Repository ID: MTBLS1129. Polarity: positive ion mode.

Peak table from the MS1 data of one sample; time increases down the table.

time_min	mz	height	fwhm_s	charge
10.59	110.071	8.2e3	147	-
10.59	206.139	6.4e3	2	-
10.60	723.490	2.1e4	2	-
10.60	393.211	1.6e4	1	-
10.60	830.560	1.6e4	3	-
10.60	666.483	1.5e4	1	-
10.60	820.530	1.4e4	2	-
10.60	291.888	9.6e3	2	-
10.60	306.892	6.6e3	4	-
10.60	494.809	2.3e4	2	-
10.60	703.844	2.2e4	1	-
10.60	870.546	1.7e4	1	-
10.60	842.524	1.6e4	2	-
10.60	385.901	1.6e4	1	-
10.60	755.538	1.4e4	2	-
10.60	765.549	1.2e4	2	2
10.60	860.611	1.1e4	2	-
10.60	896.542	1.0e4	2	-
10.60	856.577	8.9e3	2	-
10.60	784.867	8.6e3	1	-
10.60	709.581	7.6e3	2	-
10.60	544.339	6.6e3	2	-
10.60	803.521	5.6e3	3	-
10.60	859.611	4.9e3	2	-
10.60	866.512	4.6e3	1	-
10.61	198.940	2.4e4	2	-
10.61	386.764	2.3e4	2	2
10.61	769.551	2.3e4	2	-
10.61	791.560	2.1e4	2	2
10.61	747.595	2.1e4	2	-
10.61	463.741	2.1e4	1	2
10.61	838.623	2.0e4	2	1
10.61	764.053	2.0e4	1	2
10.61	689.556	1.7e4	2	-
10.61	717.586	1.7e4	2	-
10.61	410.763	1.7e4	2	2
10.61	793.072	1.6e4	2	-
10.61	390.768	1.6e4	2	-
10.61	477.757	1.5e4	2	-
10.61	795.622	1.5e4	1	-
